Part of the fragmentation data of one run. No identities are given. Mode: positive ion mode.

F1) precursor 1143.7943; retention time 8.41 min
291.0281 (123)
343.0958 (154)
467.2424 (469)
468.8167 (204)
507.1607 (390)
567.3149 (136)
619.4482 (180)
710.5487 (157)
757.9835 (156)
776.5547 (176)
856.8500 (185)
867.4941 (193)
935.0222 (172)
942.3170 (134)
975.7767 (269)
1008.5616 (234)
1081.8074 (154)
1086.8116 (161)
1100.3616 (354)
1102.2885 (1000)
1108.7875 (147)
1125.7007 (370)

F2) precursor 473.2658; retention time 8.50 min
102.1244 (223)
221.2814 (138)
253.2729 (242)
265.2504 (388)
303.2547 (115)
334.3291 (129)
341.3255 (176)
343.1343 (113)
353.1676 (109)
385.2849 (105)
388.3853 (94)
399.3343 (103)
410.1689 (119)
413.1961 (341)
415.3863 (242)
425.3320 (449)
426.3466 (216)
427.3619 (194)
437.3086 (146)
441.3080 (532)
455.3270 (1000)
456.3444 (423)

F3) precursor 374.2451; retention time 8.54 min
169.1512 (28)
188.2401 (23)
255.2104 (31)
290.2283 (75)
297.2115 (32)
311.3085 (29)
318.1296 (88)
338.4055 (30)
339.2518 (55)
346.4098 (20)
355.3881 (28)
356.3555 (291)
357.2181 (401)
358.1392 (1000)
358.7673 (31)

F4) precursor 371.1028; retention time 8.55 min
91.0575 (19)
123.0416 (13)
149.0448 (33)
149.0595 (24)
223.0623 (13)
239.1609 (10)
266.9989 (115)
268.9787 (39)
269.1317 (11)
281.0520 (36)
285.0097 (1000)
299.0619 (70)
311.1820 (14)
339.0382 (24)
355.0699 (604)

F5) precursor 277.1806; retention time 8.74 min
93.0701 (153)
95.0857 (81)
109.1014 (811)
121.0285 (53)
135.0805 (170)
137.0962 (228)
149.0234 (107)
149.0598 (1000)
155.1067 (68)
161.0961 (41)
177.0909 (45)
189.1274 (153)
201.1275 (67)
215.1432 (203)
217.1587 (368)
221.1171 (59)
235.1329 (41)
235.1691 (42)
245.1173 (102)
259.1326 (46)
259.1694 (289)
277.1770 (823)

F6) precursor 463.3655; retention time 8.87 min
206.1796 (26)
332.3009 (26)
349.3508 (26)
353.2869 (24)
370.3399 (24)
376.3341 (389)
377.3123 (1000)
390.3450 (34)
391.3903 (34)
392.3793 (35)
401.4639 (27)
404.2367 (46)
406.2866 (81)
408.2697 (26)
418.5145 (36)
419.4147 (27)
420.3951 (27)
431.4668 (26)
432.3520 (53)
446.3278 (280)
447.2115 (807)
455.9838 (36)

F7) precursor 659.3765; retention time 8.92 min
325.2072 (94)
393.1852 (146)
399.3528 (112)
453.3895 (128)
473.4044 (154)
487.4016 (148)
529.3555 (241)
547.4058 (161)
565.5092 (152)
571.3430 (186)
583.4061 (148)
585.4358 (205)
587.6666 (126)
599.1961 (321)
601.2777 (456)
605.4072 (140)
623.4996 (113)
627.4425 (427)
631.5803 (175)
640.4955 (200)
641.4542 (1000)
642.2834 (399)

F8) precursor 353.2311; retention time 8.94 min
123.0666 (53)
149.1149 (35)
151.1957 (37)
171.0341 (80)
197.2190 (47)
231.1931 (30)
235.2016 (30)
237.2424 (53)
251.2282 (63)
253.3005 (32)
265.2501 (84)
269.1658 (207)
277.2521 (59)
279.2662 (84)
283.2203 (35)
293.2825 (159)
295.2134 (88)
307.3216 (221)
317.2810 (132)
321.2624 (232)
335.2603 (1000)
336.3135 (65)

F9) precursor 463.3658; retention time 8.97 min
289.2148 (15)
345.1593 (12)
351.2366 (12)
359.1776 (13)
375.3651 (18)
376.2648 (1000)
377.0395 (20)
387.2867 (18)
389.3079 (18)
390.3426 (41)
403.2740 (34)
404.4042 (11)
405.3378 (37)
407.1581 (74)
417.3607 (21)
418.3721 (25)
427.2489 (12)
428.3391 (11)
431.2816 (28)
446.1776 (785)
447.1503 (16)

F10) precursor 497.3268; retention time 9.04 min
251.1457 (74)
295.2029 (77)
309.2990 (113)
325.2955 (78)
365.3977 (98)
379.3873 (82)
409.3359 (169)
410.3112 (1000)
411.3829 (59)
423.3922 (197)
437.3080 (301)
438.7742 (66)
439.4036 (302)
440.3557 (66)
451.2984 (103)
453.3426 (136)
455.3608 (70)
461.4303 (95)
465.3686 (263)
478.6894 (117)
479.3798 (762)
480.3882 (318)

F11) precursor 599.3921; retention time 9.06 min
159.1085 (31)
166.1730 (22)
184.1847 (66)
202.1464 (32)
216.0817 (564)
216.8422 (23)
242.1455 (20)
284.2334 (24)
298.2146 (1000)
302.1672 (314)
345.2890 (36)
385.3123 (764)
416.2426 (519)
424.4073 (35)
467.4030 (900)
522.3646 (33)
538.3896 (68)
539.4160 (32)
541.3651 (28)
567.3979 (31)
581.3331 (94)
582.4078 (52)

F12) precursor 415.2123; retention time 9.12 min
91.0600 (26)
117.0426 (18)
119.0678 (1000)
127.0344 (56)
133.0364 (66)
247.0474 (36)
259.1545 (17)
267.2571 (17)
277.1290 (76)
279.1754 (50)
295.0954 (355)
299.1855 (71)
326.9955 (40)
328.0879 (17)
341.2670 (18)
355.1618 (49)
357.2825 (23)
379.2039 (28)
383.1941 (41)
396.2825 (30)
397.2397 (177)
398.2923 (66)

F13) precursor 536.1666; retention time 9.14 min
147.0657 (27)
149.0449 (619)
167.0555 (194)
221.0840 (104)
223.0634 (77)
225.0429 (85)
239.0949 (61)
265.0186 (10)
281.0512 (575)
283.0304 (21)
285.0098 (15)
299.0619 (1000)
324.9872 (11)
326.9658 (68)
341.0180 (65)
344.9763 (348)
355.0695 (28)
359.0287 (131)
399.0044 (15)
415.0367 (156)

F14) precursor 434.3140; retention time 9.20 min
98.9843 (179)
103.9871 (37)
106.9041 (47)
112.8386 (35)
115.0755 (978)
121.9753 (38)
129.0912 (760)
235.9878 (34)
249.1601 (129)
295.7992 (38)
334.7293 (67)
350.2440 (615)
376.2596 (1000)
381.2133 (50)
416.2905 (825)
434.3124 (308)

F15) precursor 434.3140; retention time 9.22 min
129.1611 (33)
209.1443 (25)
243.1871 (27)
320.9599 (28)
322.0490 (37)
323.0140 (54)
324.0190 (34)
334.8309 (90)
350.3534 (29)
357.2985 (50)
360.2517 (19)
374.3552 (39)
375.6617 (39)
376.3199 (263)
384.9231 (30)
389.3312 (26)
399.4365 (21)
402.4021 (29)
416.3427 (856)
417.2791 (1000)
418.2441 (22)
425.3741 (17)

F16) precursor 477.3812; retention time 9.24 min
102.1198 (1000)
259.2862 (37)
347.2924 (37)
361.3356 (36)
364.3680 (43)
365.4294 (58)
376.3062 (341)
377.2235 (48)
389.4045 (36)
390.3468 (411)
401.3682 (39)
417.2841 (135)
419.4098 (108)
431.4007 (37)
432.4306 (36)
433.3031 (47)
439.4681 (132)
441.4115 (81)
445.3917 (104)
459.3950 (435)
460.3122 (393)
477.3784 (258)

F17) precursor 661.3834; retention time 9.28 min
387.2956 (101)
393.3220 (111)
399.2626 (127)
403.3112 (90)
456.0655 (96)
459.3674 (150)
471.2190 (88)
511.3696 (82)
515.4329 (90)
531.4366 (178)
576.2078 (91)
585.3367 (156)
587.5196 (172)
597.5358 (137)
601.3815 (242)
603.4203 (296)
615.4061 (84)
617.3571 (225)
625.5311 (252)
629.4200 (314)
643.4885 (1000)
644.5002 (401)

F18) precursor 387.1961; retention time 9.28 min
101.0600 (48)
105.0701 (185)
175.0156 (448)
181.0262 (14)
227.0469 (38)
231.0782 (156)
275.0682 (213)
331.1308 (1000)
387.1927 (34)

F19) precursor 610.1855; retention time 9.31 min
149.0449 (160)
167.0556 (49)
187.0965 (41)
221.0843 (247)
225.0429 (25)
239.0949 (168)
241.1433 (21)
266.9990 (33)
281.0513 (127)
285.0098 (291)
299.0620 (231)
344.9767 (48)
355.0701 (1000)
373.0809 (16)
373.1855 (16)
387.2026 (15)
400.9850 (105)
415.0367 (101)
418.9958 (72)
445.2444 (11)
489.0553 (23)

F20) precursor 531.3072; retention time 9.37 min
351.2137 (91)
376.2773 (203)
387.2903 (383)
399.2886 (126)
411.1250 (127)
429.2701 (83)
430.4544 (160)
431.2751 (144)
433.3002 (98)
444.3187 (81)
446.2961 (127)
455.3170 (79)
457.3747 (179)
471.3255 (842)
473.4057 (306)
487.3792 (159)
495.3792 (173)
496.4144 (126)
499.3600 (433)
513.3592 (1000)
514.3720 (337)
522.5953 (229)

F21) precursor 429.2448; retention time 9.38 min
209.0034 (13)
318.9018 (109)
341.0510 (489)
341.9849 (20)
343.1563 (11)
359.1289 (11)
369.2059 (18)
397.2229 (13)
411.3020 (51)
412.2780 (1000)
413.0422 (23)

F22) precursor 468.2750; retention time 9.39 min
101.9291 (184)
103.0405 (169)
121.1006 (204)
149.9545 (200)
152.0231 (181)
173.8373 (187)
194.2431 (224)
287.8961 (227)
379.3765 (203)
397.4327 (190)
410.2218 (1000)

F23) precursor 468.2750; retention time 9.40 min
222.2169 (116)
350.1840 (85)
383.2867 (123)
384.3327 (109)
393.4514 (123)
405.3487 (97)
407.3593 (100)
408.2435 (315)
409.3069 (199)
410.3491 (428)
412.3462 (94)
422.3409 (115)
423.2556 (125)
424.1135 (120)
425.1622 (113)
426.3594 (111)
432.3935 (255)
433.4047 (270)
436.2325 (115)
449.5369 (186)
450.3694 (1000)
451.1976 (844)

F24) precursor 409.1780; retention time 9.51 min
140.1025 (101)
293.2277 (56)
306.3520 (47)
307.2580 (61)
308.2608 (47)
309.2607 (58)
326.1903 (61)
327.2225 (108)
331.2357 (53)
335.2302 (64)
336.1382 (117)
349.2406 (147)
351.2290 (83)
363.3237 (99)
365.3505 (57)
373.4071 (112)
374.3436 (59)
377.3170 (129)
381.3191 (52)
390.3837 (186)
391.2968 (1000)
392.2757 (465)

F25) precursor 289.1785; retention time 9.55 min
106.1398 (139)
139.0907 (48)
149.1663 (117)
167.1971 (72)
177.1798 (52)
189.1286 (49)
191.1208 (55)
203.1940 (50)
215.1988 (74)
227.2324 (86)
229.1839 (122)
231.2807 (87)
233.1559 (114)
243.2308 (132)
247.1852 (92)
253.2383 (122)
259.1607 (219)
260.1459 (52)
261.2117 (170)
270.2945 (55)
271.1650 (1000)
272.1983 (52)

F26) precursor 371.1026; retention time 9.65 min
91.0579 (12)
123.0414 (15)
149.0446 (34)
149.0595 (19)
167.0559 (15)
266.9989 (115)
268.9788 (40)
269.1366 (12)
281.0513 (37)
283.1426 (55)
285.0096 (1000)
299.0615 (56)
311.1877 (11)
315.1353 (34)
335.2556 (18)
339.0390 (22)
355.0699 (581)

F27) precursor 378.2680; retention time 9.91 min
99.0412 (60)
111.1337 (57)
292.3191 (62)
293.2996 (108)
294.2305 (247)
295.3345 (69)
304.3401 (77)
318.2771 (72)
320.2728 (75)
332.2500 (59)
336.3041 (68)
346.3574 (181)
359.4054 (184)
360.3297 (1000)
361.2310 (316)

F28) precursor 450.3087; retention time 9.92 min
123.0813 (22)
126.1144 (22)
159.8022 (19)
167.0696 (20)
250.0604 (19)
253.2239 (22)
259.9474 (26)
308.1971 (569)
314.9139 (22)
374.2430 (403)
377.2614 (78)
392.2541 (1000)
450.3070 (64)

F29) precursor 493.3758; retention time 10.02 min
102.0889 (616)
118.1585 (19)
209.1850 (14)
325.1849 (13)
363.2483 (17)
374.3492 (12)
375.2486 (12)
380.2440 (34)
381.2443 (70)
392.2576 (1000)
393.3219 (22)
405.3003 (22)
417.3391 (25)
419.2854 (13)
433.2776 (48)
435.2837 (50)
449.3339 (15)
457.2948 (17)
458.3139 (18)
461.1397 (29)
475.2808 (165)
476.4000 (81)

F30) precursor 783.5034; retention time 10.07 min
308.1640 (60)
391.3022 (48)
392.3186 (1000)
393.2883 (58)
527.2502 (52)
634.4220 (51)
635.7079 (61)
653.5649 (68)
698.3301 (46)
716.6915 (80)
723.4789 (97)
725.4945 (83)
735.7169 (47)
748.5902 (47)
749.8770 (81)
750.8400 (44)
751.5492 (112)
753.7245 (52)
757.2384 (51)
759.0959 (71)
765.6077 (408)
766.4358 (212)

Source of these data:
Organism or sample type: Homo sapiens
Mass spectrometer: LTQ Orbitrap Velos
Sample: material: primary lung fibroblasts; time: 12 h; method: lipidomics LC-MS/MS, HSST3 column, positive mode; treatment: mock infection (control)
Project: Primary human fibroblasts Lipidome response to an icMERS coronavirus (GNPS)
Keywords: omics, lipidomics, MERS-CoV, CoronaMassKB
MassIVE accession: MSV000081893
